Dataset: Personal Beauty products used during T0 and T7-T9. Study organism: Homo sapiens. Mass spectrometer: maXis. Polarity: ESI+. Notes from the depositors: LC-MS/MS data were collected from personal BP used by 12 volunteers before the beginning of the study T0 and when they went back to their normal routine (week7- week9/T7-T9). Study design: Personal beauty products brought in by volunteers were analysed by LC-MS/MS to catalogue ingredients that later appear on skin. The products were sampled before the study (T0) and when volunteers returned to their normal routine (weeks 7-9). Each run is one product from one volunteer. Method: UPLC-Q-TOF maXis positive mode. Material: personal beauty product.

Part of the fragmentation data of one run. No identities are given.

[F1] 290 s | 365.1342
<peaks>
80.9482 : 49,
182.0889 : 24,
196.9805 : 32,
201.0723 : 45,
237.1055 : 100,
244.0004 : 35,
271.1656 : 34,
307.1474 : 21,
335.1757 : 57,
356.9633 : 23,
358.1850 : 18,
359.0434 : 17,
361.3373 : 24,
361.7418 : 12,
363.1043 : 12,
363.2111 : 36,
363.3013 : 29,
365.1307 : 56
</peaks>

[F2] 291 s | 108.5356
<peaks>
88.0183 : 34,
96.0067 : 27,
97.4673 : 14,
98.5115 : 100,
99.5311 : 27
</peaks>

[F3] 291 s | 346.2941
<peaks>
113.0982 : 32,
125.0253 : 42,
199.1684 : 100,
200.1702 : 38,
220.0226 : 30,
233.1585 : 35,
245.0791 : 24,
256.1248 : 26,
260.1333 : 30,
261.0961 : 23,
266.7966 : 25,
273.0381 : 48,
288.1116 : 29,
295.1014 : 27,
302.1232 : 25,
316.1280 : 34,
323.8412 : 32,
344.1779 : 32
</peaks>

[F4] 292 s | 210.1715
<peaks>
100.0997 : 100,
100.1150 : 36,
101.1001 : 45,
110.8494 : 5,
139.1284 : 57,
165.1434 : 39,
166.1258 : 48,
175.0967 : 38,
199.1853 : 12,
200.8864 : 28,
210.1684 : 39
</peaks>

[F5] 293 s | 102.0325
<peaks>
79.0180 : 56,
88.0233 : 57,
90.0253 : 9,
97.0282 : 100
</peaks>

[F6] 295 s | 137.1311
<peaks>
81.0663 : 100,
95.0895 : 90,
124.0514 : 83
</peaks>

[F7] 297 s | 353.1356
<peaks>
145.0190 : 27,
148.1237 : 54,
219.0829 : 32,
246.0355 : 26,
250.1500 : 33,
260.1749 : 39,
284.1602 : 34,
291.8523 : 46,
297.9873 : 11,
303.1904 : 36,
313.1657 : 15,
334.1936 : 29,
351.2479 : 54,
351.2843 : 34,
353.1333 : 100
</peaks>

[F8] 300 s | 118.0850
<peaks>
78.4932 : 13,
99.0476 : 12,
118.0859 : 100
</peaks>

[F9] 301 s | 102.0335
<peaks>
79.0171 : 100,
88.0222 : 99,
88.0499 : 4,
97.0287 : 25
</peaks>

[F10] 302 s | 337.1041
<peaks>
89.0602 : 29,
141.0910 : 22,
145.0453 : 34,
173.0090 : 29,
177.8565 : 19,
199.0618 : 18,
241.1395 : 41,
267.2124 : 22,
275.1017 : 28,
278.1237 : 11,
295.2107 : 38,
297.0992 : 23,
298.7772 : 18,
303.1919 : 18,
309.1052 : 47,
319.1432 : 27,
320.2949 : 28,
321.1458 : 29,
323.9951 : 19,
324.1382 : 37,
337.1056 : 100
</peaks>

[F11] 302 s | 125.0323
<peaks>
84.9604 : 58,
89.9423 : 38,
90.0215 : 100,
125.0342 : 86
</peaks>

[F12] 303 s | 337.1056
<peaks>
120.9839 : 33,
125.0341 : 14,
181.0870 : 26,
195.0044 : 18,
200.0222 : 9,
221.1978 : 17,
230.9447 : 36,
234.9362 : 24,
237.0939 : 17,
251.0879 : 18,
254.0007 : 34,
261.0543 : 25,
275.1544 : 40,
278.8867 : 20,
281.1455 : 16,
295.0877 : 20,
313.1798 : 11,
315.8240 : 14,
319.2780 : 20,
320.2841 : 20,
335.1680 : 19,
337.1045 : 100
</peaks>

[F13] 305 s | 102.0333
<peaks>
79.0162 : 45,
88.0231 : 100,
91.0240 : 5,
97.0295 : 41
</peaks>

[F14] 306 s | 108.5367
<peaks>
86.5103 : 14,
90.9425 : 45,
96.0087 : 11,
97.5184 : 42,
97.5616 : 13,
98.5116 : 100,
104.1573 : 35,
106.6124 : 22
</peaks>

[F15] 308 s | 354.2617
<peaks>
99.1131 : 5,
132.1012 : 26,
171.1263 : 5,
188.0388 : 4,
219.0861 : 8,
266.9885 : 5,
288.2908 : 6,
294.1838 : 3,
295.1632 : 2,
301.0739 : 6,
332.1439 : 5,
332.2924 : 4,
333.1192 : 5,
351.7171 : 3,
352.2430 : 7,
354.2617 : 100
</peaks>

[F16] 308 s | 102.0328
<peaks>
79.0166 : 43,
88.0231 : 100,
91.0241 : 38,
97.0279 : 100,
100.0316 : 45,
100.0754 : 19
</peaks>

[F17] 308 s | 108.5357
<peaks>
97.0400 : 37,
97.5106 : 33,
98.0138 : 39,
98.5113 : 100,
100.6031 : 21
</peaks>

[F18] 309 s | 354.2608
<peaks>
85.0961 : 2,
88.0724 : 3,
110.0555 : 3,
122.9534 : 3,
124.8609 : 2,
132.1027 : 18,
142.1036 : 2,
203.1243 : 3,
218.0956 : 3,
231.0900 : 2,
235.2123 : 3,
248.9914 : 3,
257.1442 : 3,
295.1700 : 3,
298.1181 : 3,
309.1229 : 2,
311.1886 : 4,
322.1694 : 3,
331.1121 : 2,
331.2097 : 2,
333.9906 : 2,
354.2632 : 100
</peaks>

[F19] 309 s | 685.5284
<peaks>
175.1153 : 13,
251.1764 : 16,
273.1073 : 13,
301.9749 : 10,
304.7449 : 18,
345.0344 : 14,
346.9536 : 11,
353.0083 : 9,
353.0381 : 8,
354.2610 : 100,
354.3093 : 9,
355.2697 : 32,
356.2755 : 9,
369.0574 : 8,
403.2154 : 11,
404.8817 : 8,
435.1072 : 10,
436.0865 : 11,
455.1888 : 11,
496.2945 : 13,
576.8677 : 12,
683.5009 : 8
</peaks>

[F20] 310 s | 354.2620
<peaks>
125.0164 : 7,
132.1021 : 16,
172.8888 : 6,
191.1483 : 6,
212.8690 : 5,
213.2549 : 4,
227.2228 : 7,
231.0204 : 5,
240.1651 : 6,
243.7211 : 6,
251.1700 : 9,
252.8015 : 6,
267.1638 : 7,
285.1683 : 6,
289.1148 : 6,
295.1357 : 5,
295.1923 : 7,
311.1884 : 7,
331.3145 : 7,
335.0485 : 6,
352.2167 : 7,
354.2619 : 100
</peaks>

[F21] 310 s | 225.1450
<peaks>
105.0662 : 32,
135.1198 : 17,
143.9986 : 35,
159.9689 : 42,
177.1203 : 21,
192.9528 : 42,
200.9766 : 14,
209.1495 : 30,
225.1489 : 100
</peaks>

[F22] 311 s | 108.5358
<peaks>
98.5128 : 100,
99.2239 : 8
</peaks>

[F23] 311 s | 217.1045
<peaks>
90.9747 : 53,
97.9940 : 58,
153.0934 : 54,
157.0793 : 64,
166.0465 : 100,
183.0749 : 96,
192.9722 : 72,
194.9684 : 69
</peaks>

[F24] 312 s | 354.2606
<peaks>
82.9422 : 17,
137.0679 : 18,
159.0062 : 28,
214.0365 : 30,
248.9599 : 11,
265.9466 : 22,
267.0923 : 19,
274.1134 : 26,
275.1512 : 28,
291.1838 : 12,
296.1680 : 24,
298.1385 : 14,
304.9148 : 19,
308.8851 : 28,
309.0563 : 22,
313.3137 : 29,
316.2306 : 11,
319.1788 : 22,
322.8511 : 24,
332.1545 : 29,
335.1831 : 27,
354.2633 : 100
</peaks>

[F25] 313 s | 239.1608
<peaks>
147.0466 : 11,
156.9721 : 11,
159.0036 : 13,
174.9862 : 14,
175.9606 : 6,
181.1325 : 8,
202.0885 : 10,
207.9665 : 13,
208.1271 : 9,
224.9300 : 7,
239.1607 : 100
</peaks>

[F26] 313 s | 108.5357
<peaks>
87.0057 : 26,
98.5118 : 100,
98.7413 : 12
</peaks>

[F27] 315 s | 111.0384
<peaks>
81.9457 : 69,
87.0010 : 52,
91.0221 : 88,
97.0275 : 100,
98.0156 : 30,
99.0121 : 67
</peaks>

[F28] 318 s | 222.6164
<peaks>
98.9728 : 33,
99.9779 : 50,
109.0962 : 35,
136.0806 : 37,
151.0294 : 46,
177.0516 : 46,
179.0251 : 50,
182.1133 : 16,
183.1799 : 52,
191.0275 : 38,
191.9986 : 44,
199.0508 : 45,
211.1075 : 36,
217.2626 : 20,
220.1108 : 100,
221.0266 : 37
</peaks>

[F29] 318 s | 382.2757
<peaks>
103.0384 : 30,
128.0601 : 31,
130.0611 : 30,
147.0702 : 31,
165.0778 : 30,
183.1725 : 65,
219.1891 : 30,
249.1451 : 33,
257.0518 : 39,
265.1563 : 39,
275.1547 : 30,
293.2196 : 31,
311.2166 : 30,
329.2303 : 53,
329.2697 : 29,
339.2209 : 29,
341.2303 : 30,
347.2426 : 100,
347.7613 : 38,
348.3956 : 31,
363.3130 : 35,
366.2671 : 33
</peaks>

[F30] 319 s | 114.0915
<peaks>
102.9920 : 18,
114.0914 : 100
</peaks>

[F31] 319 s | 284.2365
<peaks>
89.0603 : 37,
113.1321 : 41,
117.0950 : 38,
127.1550 : 42,
155.1692 : 35,
157.1292 : 27,
200.1501 : 32,
202.9714 : 27,
214.1652 : 30,
216.1710 : 33,
243.1319 : 25,
247.1284 : 26,
269.1726 : 26,
274.9041 : 20,
284.2377 : 100
</peaks>

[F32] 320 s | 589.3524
<peaks>
120.9535 : 21,
169.1940 : 14,
172.9449 : 17,
174.9729 : 16,
190.9544 : 16,
224.9090 : 12,
237.1825 : 11,
287.1706 : 13,
287.1952 : 10,
289.1450 : 100,
290.1425 : 11,
291.1391 : 12,
300.2805 : 13,
306.1633 : 14,
323.1210 : 13,
324.1256 : 14,
341.0901 : 11,
341.1242 : 13,
403.0749 : 14,
421.0684 : 11,
447.1523 : 11,
527.3228 : 16
</peaks>

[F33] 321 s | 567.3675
<peaks>
284.1900 : 100,
285.2072 : 22,
289.1212 : 12,
289.1531 : 31,
301.2148 : 28,
323.1151 : 26,
368.7169 : 21,
396.1244 : 16
</peaks>

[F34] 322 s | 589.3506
<peaks>
120.9549 : 29,
154.9305 : 14,
169.1966 : 15,
170.2040 : 11,
172.9408 : 15,
190.9501 : 13,
261.1761 : 13,
268.2660 : 14,
274.9332 : 20,
289.1445 : 100,
290.1457 : 25,
291.1503 : 12,
306.1679 : 19,
307.1630 : 22,
323.1202 : 16,
341.1281 : 15,
359.1391 : 19,
377.1551 : 11,
437.9265 : 12,
438.1221 : 12,
439.0963 : 23,
441.0898 : 13
</peaks>

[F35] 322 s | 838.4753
<peaks>
99.1228 : 12,
120.0910 : 12,
120.9565 : 15,
138.9689 : 10,
176.1134 : 13,
190.9498 : 12,
289.1441 : 100,
291.1524 : 11,
306.1650 : 29,
307.1505 : 14,
307.1819 : 10,
311.1268 : 18,
321.1062 : 11,
323.1204 : 13,
341.1298 : 31,
362.1271 : 11,
421.1703 : 10,
439.0942 : 14,
543.9594 : 11,
555.3428 : 11,
808.0100 : 15,
836.0186 : 16
</peaks>

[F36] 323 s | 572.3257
<peaks>
120.9556 : 49,
121.9521 : 6,
138.9618 : 6,
166.9696 : 9,
172.9381 : 6,
201.1819 : 6,
208.9651 : 7,
286.1808 : 6,
288.7627 : 5,
289.1445 : 100,
290.1443 : 19,
291.1550 : 13,
291.9062 : 7,
292.0625 : 6,
307.1487 : 23,
308.1581 : 7,
311.1176 : 5,
330.1713 : 6,
408.1956 : 7,
509.3140 : 6,
533.1866 : 5,
569.2233 : 5
</peaks>

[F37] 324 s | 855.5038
<peaks>
98.9289 : 25,
270.9164 : 21,
272.9424 : 19,
289.1417 : 100,
290.1436 : 35,
291.1348 : 18,
291.1628 : 21,
305.1024 : 25,
306.1689 : 49,
307.1434 : 24,
307.1797 : 31,
323.1148 : 39,
324.1233 : 29,
341.1321 : 29,
359.1458 : 35,
521.0549 : 21,
555.2933 : 44,
577.2864 : 37,
591.2630 : 20,
593.4617 : 21,
606.3077 : 30,
608.2937 : 25
</peaks>

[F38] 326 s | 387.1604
<peaks>
113.0959 : 51,
114.0896 : 68,
136.9200 : 100,
138.9173 : 62,
154.9287 : 64,
172.9418 : 52,
199.1664 : 72,
200.1738 : 36,
215.1253 : 48,
219.9811 : 39,
223.1444 : 38,
263.9109 : 42,
279.2816 : 53,
285.1527 : 43,
305.0983 : 49,
305.1261 : 39,
326.8708 : 44,
341.1296 : 39,
342.1366 : 79,
359.1496 : 63,
364.1592 : 68,
383.1591 : 41
</peaks>

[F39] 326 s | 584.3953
<peaks>
284.1909 : 100,
284.3208 : 11,
285.1936 : 33,
286.1944 : 31,
287.9864 : 52,
300.1047 : 36,
302.2230 : 36,
305.1157 : 22,
365.1105 : 28,
398.1407 : 41,
438.1221 : 28
</peaks>

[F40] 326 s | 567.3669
<peaks>
284.1886 : 100,
285.1897 : 36,
286.1944 : 31,
325.9765 : 5,
351.2616 : 31,
473.2237 : 32,
524.2775 : 51
</peaks>

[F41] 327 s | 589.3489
<peaks>
111.8562 : 14,
120.9542 : 32,
155.1094 : 14,
169.1991 : 14,
172.9449 : 13,
208.9628 : 12,
273.2020 : 13,
289.1429 : 100,
289.2056 : 16,
290.1497 : 20,
291.1468 : 13,
306.1688 : 13,
307.1583 : 20,
319.2386 : 15,
323.1149 : 14,
325.1765 : 12,
359.1331 : 12,
359.2011 : 15,
360.1475 : 13,
421.0899 : 15,
493.2996 : 12,
579.5291 : 12
</peaks>

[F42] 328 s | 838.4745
<peaks>
120.9577 : 15,
156.9619 : 15,
172.9486 : 13,
190.9514 : 26,
271.2013 : 12,
285.0252 : 12,
289.1440 : 100,
305.1137 : 16,
306.1675 : 13,
307.1596 : 18,
311.1255 : 32,
319.9281 : 14,
339.1615 : 16,
341.1298 : 61,
341.1708 : 13,
527.3357 : 15,
545.3513 : 15,
555.3011 : 17,
578.3284 : 14,
589.2560 : 13,
589.2946 : 17,
608.2956 : 13
</peaks>

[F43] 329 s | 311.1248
<peaks>
142.9411 : 72,
190.0747 : 41,
239.1213 : 29,
247.2372 : 30,
273.1789 : 27,
311.1257 : 100
</peaks>

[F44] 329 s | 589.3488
<peaks>
120.9528 : 17,
122.9487 : 13,
136.9234 : 14,
138.9624 : 10,
156.9619 : 9,
172.9421 : 13,
190.9512 : 16,
226.1837 : 15,
284.1866 : 10,
286.1909 : 11,
287.0896 : 10,
287.9526 : 10,
288.8574 : 10,
289.1445 : 100,
290.1477 : 25,
291.1381 : 30,
323.1208 : 18,
325.2589 : 9,
341.1460 : 11,
360.1512 : 9,
403.0706 : 10,
439.0962 : 10
</peaks>

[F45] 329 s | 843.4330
<peaks>
120.9575 : 7,
195.1818 : 8,
267.1275 : 6,
289.1432 : 25,
291.1486 : 6,
294.1660 : 6,
306.1685 : 7,
307.1644 : 7,
310.2802 : 7,
311.1251 : 100,
312.1299 : 26,
313.1240 : 13,
329.1372 : 11,
330.2003 : 9,
341.1303 : 6,
353.1605 : 6,
383.1357 : 7,
574.3384 : 7,
574.5433 : 6,
575.3203 : 6,
577.2882 : 5,
579.0122 : 6
</peaks>

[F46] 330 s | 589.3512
<peaks>
86.1038 : 21,
117.0883 : 18,
120.9542 : 20,
120.9706 : 16,
122.9575 : 21,
154.9321 : 16,
170.2013 : 16,
259.7675 : 16,
286.1977 : 16,
287.2008 : 17,
288.8675 : 26,
289.1449 : 100,
289.1925 : 19,
290.1444 : 17,
291.1426 : 27,
292.1441 : 17,
306.1702 : 18,
325.2446 : 18,
341.1285 : 24,
439.0860 : 19,
458.1232 : 20,
550.3486 : 19
</peaks>

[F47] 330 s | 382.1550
<peaks>
136.9234 : 21,
138.9220 : 5,
154.9300 : 24,
232.9305 : 26,
255.1073 : 16,
285.0654 : 13,
305.1052 : 36,
323.1184 : 48,
341.1278 : 100,
341.1817 : 14,
343.1123 : 18,
343.8897 : 24,
359.1335 : 39,
360.1439 : 26,
361.1365 : 25,
364.1496 : 21,
364.1842 : 27,
365.1431 : 20,
365.8630 : 17,
377.1496 : 17,
379.1614 : 14,
382.1596 : 18
</peaks>

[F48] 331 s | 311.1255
<peaks>
107.1260 : 31,
142.9368 : 53,
143.1051 : 23,
144.9398 : 26,
157.0940 : 33,
160.9446 : 26,
163.1488 : 23,
218.0335 : 23,
233.1097 : 25,
251.2294 : 40,
253.0793 : 26,
269.1264 : 22,
270.1906 : 27,
275.2003 : 33,
277.2157 : 17,
293.2019 : 40,
295.1343 : 26,
295.1865 : 35,
301.9812 : 33,
311.1262 : 100
</peaks>

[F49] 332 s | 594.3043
<peaks>
89.0657 : 14,
120.9597 : 17,
122.9620 : 12,
135.1150 : 8,
142.9403 : 26,
191.1095 : 9,
191.1782 : 12,
288.9318 : 11,
289.1436 : 17,
291.1291 : 9,
311.1230 : 100,
311.1809 : 12,
312.1353 : 16,
313.1303 : 17,
325.2541 : 9,
326.2530 : 14,
328.0977 : 13,
329.0995 : 11,
361.1329 : 12,
388.1682 : 11,
429.0895 : 11,
444.1431 : 11
</peaks>

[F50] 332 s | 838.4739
<peaks>
120.9602 : 29,
190.9474 : 21,
288.9082 : 21,
289.1421 : 100,
291.1402 : 20,
307.1583 : 25,
311.1288 : 26,
323.1078 : 15,
324.1163 : 21,
329.1464 : 15,
341.1322 : 26,
342.1483 : 24,
347.1936 : 21,
359.1447 : 18,
368.8924 : 18,
543.9688 : 17,
555.3140 : 17,
573.2291 : 16,
574.4292 : 19,
633.0284 : 24,
688.8007 : 20,
808.0057 : 23
</peaks>

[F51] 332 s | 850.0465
<peaks>
94.9789 : 36,
190.9584 : 30,
229.9275 : 35,
311.1251 : 26,
312.1268 : 37,
333.1112 : 25,
357.9497 : 55,
359.1372 : 40,
371.1601 : 40,
399.1331 : 33,
411.9599 : 25,
436.1769 : 35,
543.9734 : 47,
555.2849 : 30,
675.9865 : 27,
807.4644 : 35,
807.5547 : 33,
808.0007 : 100,
808.1650 : 33,
809.0106 : 29,
810.0085 : 27,
850.0366 : 49
</peaks>

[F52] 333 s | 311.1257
<peaks>
142.9371 : 32,
143.1124 : 15,
183.2065 : 15,
199.1683 : 18,
231.1592 : 18,
237.1122 : 14,
238.1173 : 16,
239.7244 : 21,
265.2142 : 18,
268.2597 : 24,
277.2059 : 10,
309.1364 : 13,
309.1784 : 16,
311.1272 : 100
</peaks>

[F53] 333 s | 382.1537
<peaks>
113.9900 : 34,
172.9424 : 30,
196.9692 : 13,
197.9917 : 27,
207.2131 : 25,
213.9760 : 20,
233.0734 : 13,
277.1430 : 14,
305.1057 : 29,
341.1323 : 53,
341.1711 : 20,
341.2702 : 45,
342.1338 : 68,
342.1632 : 20,
343.1531 : 21,
347.1382 : 20,
359.1434 : 71,
364.1402 : 100,
367.2602 : 15,
377.1635 : 31,
380.2271 : 15,
382.1584 : 25
</peaks>

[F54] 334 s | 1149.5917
<peaks>
267.1993 : 17,
278.9054 : 20,
280.8588 : 23,
284.1946 : 23,
306.1710 : 22,
311.1242 : 73,
314.1303 : 21,
359.1389 : 19,
360.8499 : 18,
394.8278 : 18,
544.9943 : 23,
547.0104 : 24,
563.0261 : 17,
568.3517 : 17,
597.2654 : 21,
599.2547 : 100,
600.2736 : 33,
601.2598 : 45,
812.2341 : 18,
861.4162 : 17,
881.3925 : 53,
883.4380 : 18
</peaks>

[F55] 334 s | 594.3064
<peaks>
142.9422 : 12,
177.0117 : 7,
178.1164 : 10,
274.8840 : 7,
274.9268 : 5,
289.1518 : 6,
291.1464 : 8,
307.1578 : 8,
310.7605 : 8,
311.1255 : 100,
312.0832 : 7,
312.1231 : 22,
313.1248 : 14,
329.1341 : 7,
330.1501 : 11,
341.1308 : 7,
365.1566 : 8,
442.7955 : 5,
443.0591 : 8,
534.1656 : 6,
592.4364 : 5,
592.7751 : 5
</peaks>

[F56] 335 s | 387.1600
<peaks>
136.9352 : 19,
172.9384 : 23,
192.8837 : 16,
192.9499 : 16,
216.9665 : 23,
225.1447 : 16,
243.1595 : 12,
261.1700 : 12,
275.0719 : 20,
286.1476 : 20,
305.1118 : 15,
323.1264 : 19,
331.1371 : 17,
341.1284 : 100,
342.1302 : 27,
343.1275 : 20,
359.1355 : 33,
359.1714 : 14,
360.1404 : 14,
364.1411 : 31,
366.1449 : 14,
377.1555 : 13
</peaks>

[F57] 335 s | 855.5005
<peaks>
169.2071 : 51,
190.9585 : 29,
208.9654 : 48,
209.1867 : 35,
289.1459 : 100,
306.1762 : 27,
311.1264 : 79,
315.0790 : 28,
323.1248 : 38,
341.1492 : 42,
343.1054 : 32,
343.1680 : 36,
359.1338 : 35,
441.1291 : 41,
493.3223 : 30,
555.2906 : 72,
572.3495 : 28,
573.3487 : 28,
588.2878 : 32,
589.2712 : 32,
593.2641 : 45,
606.2993 : 37
</peaks>

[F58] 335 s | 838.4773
<peaks>
99.1189 : 21,
120.9533 : 19,
190.9558 : 17,
225.1209 : 20,
261.1057 : 16,
289.1485 : 100,
290.1499 : 17,
305.1056 : 15,
307.1753 : 18,
311.1426 : 23,
329.1359 : 20,
341.1859 : 28,
359.1300 : 18,
381.1154 : 23,
439.1016 : 16,
440.1013 : 17,
498.8616 : 24,
509.3283 : 21,
584.2726 : 15,
585.4024 : 19,
650.6870 : 18,
819.5938 : 15
</peaks>

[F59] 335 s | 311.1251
<peaks>
99.0833 : 15,
142.9389 : 54,
160.9498 : 13,
205.1237 : 8,
206.0872 : 17,
249.0696 : 12,
249.1825 : 18,
266.0308 : 9,
271.1623 : 9,
290.0551 : 13,
295.2244 : 12,
298.1761 : 8,
309.1960 : 12,
311.1260 : 100
</peaks>

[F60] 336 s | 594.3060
<peaks>
120.9555 : 8,
122.9555 : 7,
142.9354 : 13,
160.9523 : 5,
174.9731 : 5,
252.9784 : 12,
289.1451 : 10,
291.1430 : 5,
292.8994 : 5,
307.1579 : 6,
307.1997 : 6,
311.1257 : 100,
311.2989 : 5,
312.1277 : 27,
313.1377 : 10,
316.1916 : 9,
329.1323 : 6,
352.1643 : 7,
394.7885 : 9,
443.0758 : 6,
455.7229 : 7,
577.2719 : 6
</peaks>
